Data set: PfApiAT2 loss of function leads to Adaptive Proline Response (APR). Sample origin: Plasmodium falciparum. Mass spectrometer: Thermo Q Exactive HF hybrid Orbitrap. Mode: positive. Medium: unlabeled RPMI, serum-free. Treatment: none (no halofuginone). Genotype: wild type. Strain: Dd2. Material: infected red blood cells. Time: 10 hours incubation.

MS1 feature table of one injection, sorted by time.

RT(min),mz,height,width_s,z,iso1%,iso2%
4.94,617.549,3.5e5,2,1,48,-
4.94,615.534,2.7e5,3,1,53,-
4.94,595.472,2.4e5,3,1,61,-
4.94,591.534,2.8e6,3,1,41,-
4.94,597.487,2.8e6,3,1,40,-
4.94,549.488,2.8e6,3,-,-,-
4.94,589.518,2.3e6,3,-,-,-
4.94,794.587,1.9e6,3,1,47,10
4.94,563.502,1.9e6,3,1,41,8
4.94,651.533,1.9e6,3,1,56,-
4.94,764.542,1.7e6,3,1,47,-
4.94,337.273,7.6e5,3,-,-,-
4.94,654.553,6.4e5,4,1,32,-
4.94,799.545,6.0e5,3,-,-,-
4.94,762.526,5.2e5,3,1,49,-
4.94,778.560,4.5e5,3,1,48,-
4.94,571.472,3.7e5,2,1,44,-
4.94,768.564,3.6e5,3,-,-,-
4.94,613.517,2.8e5,4,1,61,-
4.94,752.541,2.4e5,2,-,-,-
4.94,361.273,2.4e5,4,-,-,-
4.96,214.081,3.2e5,40,-,-,-
4.96,669.179,1.4e6,7,1,42,33
4.96,110.020,3.9e5,6,-,-,-
4.97,98.512,7.0e5,4,-,-,-
4.97,144.982,4.1e5,16,-,-,-
4.97,167.154,3.9e5,12,1,17,-
4.98,171.007,2.7e5,3,-,-,-
4.98,130.159,5.3e5,6,-,-,-
4.99,102.128,3.5e6,3,1,7,-
4.99,171.185,3.3e5,22,-,-,-
4.99,182.103,1.4e6,3,1,7,-
5.00,614.180,2.6e6,6,1,38,-
5.00,124.087,1.2e6,3,-,-,-
5.00,108.081,9.9e5,3,-,-,-
5.00,752.213,6.3e5,3,1,45,14
5.00,139.123,2.8e5,14,-,-,-
5.00,712.203,5.7e5,8,-,-,-
5.00,652.152,4.9e5,11,-,-,-
5.03,575.503,2.3e6,3,1,42,-
5.03,721.229,5.0e5,5,1,44,-
5.04,573.487,6.3e5,4,1,47,-
5.04,269.088,4.8e5,8,1,13,-
5.05,102.128,2.9e6,1,-,-,-
5.05,449.148,5.8e5,3,1,21,-
5.05,549.488,3.7e5,4,-,-,-
5.05,563.502,2.6e5,3,-,-,-
5.06,466.175,5.1e5,3,1,21,-
5.06,695.214,4.7e5,8,1,42,-
5.06,77.467,3.4e5,7,-,-,-
5.06,711.200,1.5e6,7,-,-,-
5.06,182.985,1.3e6,8,-,-,-
5.06,98.512,9.0e5,2,-,-,-
5.06,713.198,5.4e5,7,-,-,-
5.06,725.241,4.5e5,10,-,-,-
5.07,214.085,4.9e5,13,-,-,-
5.08,124.087,1.3e6,4,-,-,-
5.09,674.134,4.0e5,6,1,46,41
5.09,223.988,3.5e5,28,-,-,-
5.09,145.170,2.4e5,29,-,-,-
5.09,124.087,1.6e6,2,-,-,-
5.09,108.081,1.3e6,6,-,-,-
5.09,651.144,5.3e5,23,-,-,-
5.09,143.154,3.6e5,25,-,-,-
5.09,684.162,2.7e5,7,1,48,-
5.11,102.128,2.5e6,2,-,-,-
5.13,108.081,1.2e6,17,-,-,-
5.14,483.376,3.4e5,5,1,20,-
5.15,124.087,1.4e6,3,-,-,-
5.15,268.104,7.9e5,7,-,-,-
5.16,100.112,2.8e5,29,-,-,-
5.17,98.512,7.4e5,4,-,-,-
5.17,104.107,6.4e5,6,-,-,-
5.17,146.081,3.0e5,27,-,-,-
5.17,113.964,3.0e5,7,-,-,-
5.17,174.953,2.5e5,7,-,-,-
5.19,586.299,4.0e5,3,1,29,-
5.21,124.087,1.5e6,2,-,-,-
5.23,214.085,4.5e5,6,-,-,-
5.24,100.076,2.5e5,28,-,-,-
5.24,328.232,2.9e5,8,1,19,-
5.25,300.201,8.0e5,9,-,-,-
5.25,213.983,2.3e5,6,-,-,-
5.26,172.956,8.9e5,6,-,-,-
5.26,98.512,7.6e5,1,-,-,-
5.26,110.020,3.0e5,3,-,-,-
5.26,83.060,3.0e5,16,-,-,-
5.26,130.159,1.8e6,1,1,7,-
5.26,124.087,1.7e6,3,-,-,-
5.26,283.175,9.4e5,9,-,-,-
5.26,215.102,2.5e5,11,-,-,-
5.27,231.143,3.0e5,24,-,-,-
5.27,104.107,7.6e5,4,1,5,-
5.27,98.512,5.2e5,5,-,-,-
5.27,305.156,5.1e5,8,1,13,-
5.28,137.045,1.5e6,3,-,-,-
5.29,165.113,1.0e6,24,-,-,-
5.29,285.334,2.6e5,1,-,-,-
5.30,214.085,3.8e5,5,-,-,-
5.30,505.389,5.5e5,4,2,53,-
5.32,230.140,2.4e6,25,-,-,-
5.32,182.985,1.7e6,14,1,5,16
5.32,141.958,1.4e6,7,1,3,9
5.32,131.930,4.9e5,6,-,-,-
5.32,123.081,3.3e5,28,-,-,-
5.32,107.070,2.8e5,19,-,-,-
5.32,125.071,2.6e5,23,-,-,-
5.32,118.086,2.5e5,20,-,-,-
5.32,159.969,5.5e5,7,-,-,-
5.35,102.128,1.9e6,1,-,-,-
5.37,495.308,2.3e6,3,1,27,4
5.37,124.087,2.2e6,8,-,-,-
5.37,513.318,1.7e6,3,1,27,-
5.37,477.297,1.1e6,3,1,26,6
5.37,535.300,4.6e5,3,1,27,6
5.38,341.304,1.2e6,3,1,23,3
5.38,343.146,3.0e5,5,1,15,-
5.39,493.292,1.3e6,3,1,26,-
5.39,475.281,7.2e5,3,1,27,-
5.39,339.289,6.9e5,3,1,25,-
5.39,511.303,1.1e6,3,1,28,-
5.39,533.285,3.0e5,3,1,24,-
5.40,214.085,4.3e5,12,-,-,-
5.40,550.628,3.9e5,4,1,38,9
5.41,666.602,2.5e5,3,1,35,-
5.41,284.331,3.1e6,1,1,18,-
5.41,284.098,2.9e6,4,1,11,-
5.41,102.128,1.7e6,5,-,-,-
5.41,711.200,9.0e5,5,1,44,-
5.41,137.046,7.8e5,2,-,-,-
5.41,104.107,7.7e5,2,-,-,-
5.41,195.123,5.1e5,1,-,-,-
5.41,760.583,4.8e5,1,1,50,-
5.41,288.289,4.8e5,1,-,-,-
5.41,668.618,3.2e5,4,1,50,15
5.41,640.586,3.1e5,3,1,44,-
5.41,669.179,2.7e5,1,1,46,30
5.41,258.279,2.5e5,1,-,-,-
5.41,228.195,2.4e5,25,-,-,-
5.41,306.080,3.1e5,6,-,-,-
5.42,124.087,1.9e6,3,-,-,-
5.43,108.081,8.7e5,1,-,-,-
5.43,313.273,8.6e5,3,1,18,-
5.43,449.265,7.3e5,3,1,22,5
5.43,467.276,1.3e6,3,1,25,-
5.43,485.287,1.0e6,3,1,21,4
5.43,721.229,4.4e5,2,1,36,10
5.43,527.402,4.2e5,4,2,59,-
5.44,774.541,2.2e6,3,1,49,-
5.44,83.615,3.2e5,4,-,-,-
5.46,124.087,1.3e6,1,-,-,-
5.47,83.616,7.2e5,3,-,-,-
5.47,83.392,3.4e5,2,-,-,-
5.47,83.728,3.0e5,3,-,-,-
5.47,484.282,2.7e5,3,-,-,-
5.47,766.570,2.5e5,3,1,44,-
5.47,748.525,2.9e6,3,1,48,-
5.48,788.520,5.2e5,5,1,52,-
5.48,738.541,4.3e5,3,1,49,9
5.49,790.536,2.0e6,4,1,48,-
5.49,80.502,2.3e5,3,-,-,-
5.50,153.060,1.1e6,3,1,6,-
5.50,211.105,5.1e5,7,-,-,-
5.50,722.510,3.6e5,3,1,45,-
5.51,153.053,3.6e5,5,1,12,-
5.51,85.393,5.3e5,3,-,-,-
5.51,174.038,5.0e5,6,1,7,-
5.51,778.535,2.9e5,3,1,42,-
5.51,85.505,2.7e5,2,-,-,-
5.52,85.169,6.5e5,2,-,-,-
5.52,85.281,2.9e5,4,-,-,-
5.52,85.168,2.7e5,4,-,-,-
5.52,84.946,2.5e5,3,-,-,-
5.52,780.550,5.3e5,3,1,43,26
5.52,755.538,3.9e5,3,-,-,-
5.53,82.278,4.2e5,2,-,-,-
5.54,74.096,2.4e6,2,-,-,-
5.54,754.534,8.0e5,3,-,-,-
5.54,85.170,6.7e5,2,-,-,-
5.54,752.519,6.7e5,3,1,49,-
5.54,728.557,5.8e5,3,1,50,-
5.54,762.504,4.7e5,4,1,49,-
5.54,730.572,3.1e5,3,-,-,-
5.54,727.545,3.1e5,4,-,-,-
5.54,82.390,2.9e5,3,-,-,-
5.54,599.503,2.5e5,3,1,53,-
5.54,770.563,2.3e6,5,1,45,12
5.54,82.279,7.3e5,2,-,-,-
5.54,82.055,3.5e5,3,-,-,-
5.54,760.583,2.5e5,1,1,49,-
5.56,702.541,6.7e5,3,1,47,9
5.56,758.566,2.3e5,3,1,60,-
5.56,700.526,2.5e5,3,1,39,-
5.57,603.534,4.7e5,3,1,50,-
5.57,756.549,2.9e5,3,1,41,-
5.57,82.727,9.7e5,3,-,-,-
5.57,82.838,4.1e5,3,-,-,-
5.58,82.503,6.5e5,3,-,-,-
5.58,82.951,3.2e5,3,-,-,-
5.58,82.614,2.5e5,3,-,-,-
5.58,605.550,2.5e5,3,1,44,-
5.58,82.726,2.9e5,4,-,-,-
5.58,601.518,2.6e5,3,1,59,-
5.59,79.835,8.4e5,4,-,-,-
5.59,79.948,3.0e5,1,-,-,-
5.59,732.552,1.6e6,3,1,44,10
5.59,730.536,1.1e6,4,1,49,-
5.59,79.612,5.3e5,3,-,-,-
5.61,578.522,4.1e5,4,1,22,-
5.61,79.836,1.4e6,3,-,-,-
5.61,728.521,6.8e5,3,1,43,-
5.61,79.948,5.6e5,3,-,-,-
5.61,242.284,4.6e5,7,1,21,-
5.62,79.724,3.5e5,4,-,-,-
5.62,577.518,9.7e5,3,-,-,-
5.62,79.612,8.9e5,3,-,-,-
5.62,360.362,6.5e5,6,-,-,-
5.63,575.503,5.8e5,4,1,39,-
5.63,79.388,4.7e5,2,-,-,-
5.63,573.487,2.7e5,3,1,39,-
5.63,704.521,2.3e6,4,1,40,-
5.63,136.061,1.8e6,4,1,6,-
5.63,712.489,4.5e5,6,1,49,-
5.64,83.576,3.1e5,4,-,-,-
5.64,702.505,8.4e5,3,1,43,-
5.65,706.528,2.5e5,4,-,-,-
5.65,688.489,2.1e6,3,1,38,-
5.65,124.087,1.6e6,2,-,-,-
5.65,344.227,4.1e5,4,-,-,-
5.65,549.487,3.5e5,3,1,40,-
5.65,76.722,3.3e5,3,-,-,-
5.66,339.288,1.1e6,3,1,24,-
5.66,700.490,5.5e5,3,1,45,-
5.66,83.060,2.6e5,7,-,-,-
5.67,686.474,1.6e6,3,1,44,-
5.67,676.489,5.5e5,3,1,40,27
5.67,732.515,4.4e5,3,1,43,-
5.67,104.107,3.5e5,1,-,-,-
5.67,746.496,2.4e5,3,-,-,-
5.68,780.551,2.5e5,3,1,62,-
5.68,662.474,9.5e5,3,1,35,-
5.68,730.499,4.6e5,2,1,42,-
5.68,754.535,4.4e5,5,1,56,-
5.68,337.273,3.4e5,3,1,27,-
5.68,664.490,3.0e5,2,1,29,-
5.68,762.561,3.0e5,4,1,46,-
5.68,752.520,2.9e5,2,1,55,-
5.68,627.533,2.7e5,4,-,-,-
5.68,760.546,2.4e5,4,1,42,-
5.70,187.218,5.2e5,2,-,-,-
5.70,287.248,3.1e5,5,-,-,-
5.70,678.175,2.6e5,6,-,-,-
5.71,384.114,4.3e5,6,-,-,-
5.71,734.530,3.3e5,4,1,52,-
5.71,791.560,3.2e5,5,-,-,-
5.71,618.181,2.7e5,7,-,-,-
5.71,782.494,2.6e5,5,-,-,-
5.72,616.175,2.9e6,10,-,-,-
5.72,786.526,1.9e6,5,1,52,-
5.72,784.510,1.0e6,5,1,46,-
5.72,758.566,5.9e5,3,1,50,-
5.72,187.218,5.7e5,1,-,-,-
5.72,756.550,5.1e5,3,-,-,-
5.72,362.341,3.3e5,5,-,-,-
5.72,736.546,3.3e5,3,1,46,-
5.72,186.206,3.2e5,7,-,-,-
5.72,603.534,3.1e5,5,1,51,-
5.72,760.582,7.7e5,2,1,66,-
5.72,186.209,5.5e5,6,-,-,-
5.72,124.087,2.1e6,4,-,-,-
5.73,186.212,1.7e6,4,-,-,-
5.73,617.178,1.3e6,8,-,-,-
5.73,118.065,9.4e5,17,-,-,-
5.73,326.305,2.5e5,5,-,-,-
5.73,757.554,2.3e5,2,-,-,-
5.73,186.228,1.4e6,6,-,-,-
5.73,790.553,9.3e5,5,-,-,-
5.73,328.320,7.0e5,5,1,22,-
5.73,314.305,6.8e5,6,-,-,-
5.73,583.323,4.3e5,2,1,48,-
5.73,186.235,4.1e5,3,-,-,-
5.74,571.428,5.6e5,3,2,86,-
5.74,314.341,4.5e5,4,-,-,-
5.75,730.536,1.2e6,3,1,43,-
5.75,187.218,8.7e5,2,-,-,-
5.75,83.576,6.6e5,4,-,-,-
5.75,697.209,5.4e5,2,-,-,-
5.75,256.299,4.7e5,5,-,-,-
5.75,98.512,3.1e5,6,-,-,-
5.75,791.598,2.6e5,2,-,-,-
5.75,760.510,6.5e5,5,1,67,-
5.75,728.520,2.9e5,3,1,75,-
5.76,108.081,8.8e5,35,1,12,-
5.76,75.100,3.2e5,10,-,-,-
5.76,214.079,2.8e5,64,-,-,-
5.76,86.096,4.2e5,6,-,-,-
5.76,758.494,2.7e5,4,-,-,-
5.76,762.526,8.6e5,6,1,43,-
5.76,214.085,3.9e5,2,-,-,-
5.77,172.956,7.3e5,1,-,-,-
5.77,159.969,6.5e5,10,-,-,-
5.77,131.930,4.9e5,2,-,-,-
5.77,349.292,3.8e5,8,-,-,-
5.77,704.521,3.0e5,3,-,-,-
5.77,104.107,2.4e5,2,-,-,-
5.77,301.292,1.1e6,6,-,-,-
5.78,187.218,1.0e6,2,1,16,-
5.78,146.081,2.4e5,14,-,-,-
5.78,124.087,2.3e6,3,-,-,-
5.78,196.169,1.4e6,294,-,-,-
5.78,348.289,1.1e6,10,-,-,-
5.79,557.413,2.6e5,3,2,76,-
5.79,621.415,2.5e5,7,-,-,-
5.80,187.220,7.1e5,3,-,-,-
5.80,615.178,1.5e6,4,-,-,-
5.80,350.305,6.3e5,11,-,-,-
5.80,270.315,1.6e6,5,-,-,-
5.80,555.292,3.1e5,3,1,42,-
5.81,124.087,2.6e6,2,-,-,-
5.81,112.051,4.3e5,4,-,-,-
5.82,228.268,1.9e6,6,1,17,-
5.82,182.985,1.8e6,11,-,-,-
5.82,141.958,1.7e6,8,-,-,-
5.82,244.263,7.4e5,11,-,-,-
5.82,286.310,6.2e5,5,-,-,-
5.82,317.324,4.4e5,12,-,-,-
5.82,184.986,2.8e5,2,-,-,-
5.82,98.512,2.6e5,2,-,-,-
5.82,286.273,2.5e5,8,-,-,-
5.82,340.393,2.3e6,4,1,23,3
5.82,326.378,9.3e5,4,1,20,-
5.82,416.373,3.4e5,5,1,30,-
5.82,271.318,3.2e5,4,-,-,-
5.82,104.107,2.5e5,2,-,-,-
5.83,284.343,3.4e5,8,-,-,-
5.83,432.367,2.4e5,5,-,-,-
5.83,330.300,5.4e5,7,1,26,-
5.83,317.156,3.4e5,4,-,-,-
5.84,137.046,7.3e5,2,-,-,-
5.84,152.056,6.7e5,1,-,-,-
5.85,316.320,2.1e6,12,-,-,-
5.85,124.087,2.9e6,2,-,-,-
5.86,144.982,2.5e6,2,-,-,-
5.86,403.425,2.7e5,3,1,38,-
5.86,272.294,2.6e5,9,-,-,-
5.86,358.227,2.4e5,3,1,29,-
5.86,331.339,7.8e5,5,-,-,-
5.86,593.441,6.9e5,3,2,76,-
5.86,303.308,3.6e5,5,-,-,-
5.86,388.341,2.4e5,5,1,26,-
5.88,200.237,2.2e6,5,-,-,-
5.88,302.305,1.7e6,6,-,-,-
5.88,312.362,1.6e6,4,1,23,-
5.88,259.282,1.2e6,13,1,8,-
5.88,298.346,6.2e5,4,1,18,-
5.88,160.022,2.8e5,51,-,-,-
5.88,562.482,2.7e5,3,1,38,-
5.88,432.395,2.8e5,5,-,-,-
5.89,201.240,3.7e5,4,-,-,-
5.89,400.378,3.2e5,4,-,-,-
5.89,86.095,2.6e5,1,-,-,-
5.90,198.128,1.3e6,5,1,21,-
5.90,388.253,8.0e5,6,1,24,-
5.90,428.373,1.2e6,5,1,29,-
5.91,608.391,3.8e5,3,1,34,-
5.91,121.966,9.0e5,5,-,-,-
5.92,402.393,1.1e6,5,1,30,-
5.92,187.218,9.7e5,3,1,14,-
5.92,103.956,9.0e5,4,-,-,-
5.92,407.412,2.2e6,5,1,29,35
5.92,86.096,4.4e5,5,-,-,-
5.92,353.935,3.8e5,5,-,-,-
5.92,105.954,4.0e5,5,-,-,-
5.92,393.209,3.6e5,4,-,-,-
5.92,186.512,2.8e5,6,-,-,-
5.92,185.934,2.6e5,7,-,-,-
5.92,128.143,2.4e5,3,-,-,-
5.93,123.964,4.3e5,5,-,-,-
5.95,186.214,2.0e6,6,-,-,-
5.95,107.070,3.3e5,25,-,-,-
5.95,402.357,3.6e6,4,1,25,-
5.95,621.415,3.4e5,9,1,30,-
5.95,579.425,3.0e5,2,2,81,-
5.96,372.346,4.7e5,3,-,-,-
5.98,75.100,3.9e5,4,-,-,-
5.98,286.337,1.0e6,4,1,10,-
5.98,746.568,9.2e5,3,1,46,14
5.98,217.154,7.1e5,5,-,-,-
5.98,284.347,3.9e5,4,-,-,-
5.98,367.237,3.7e5,4,1,31,-
5.98,284.343,3.1e5,3,-,-,-
5.98,558.318,2.8e5,3,-,-,-
5.98,616.456,2.4e5,4,-,-,-
5.99,744.552,2.4e5,4,1,58,-
6.00,615.454,6.1e5,3,2,59,-
6.00,118.065,8.5e5,27,-,-,-
6.00,374.325,6.7e5,4,-,-,-
6.00,266.074,4.8e5,5,-,-,-
6.00,274.273,4.6e5,6,-,-,-
6.01,244.092,6.3e5,5,-,-,-
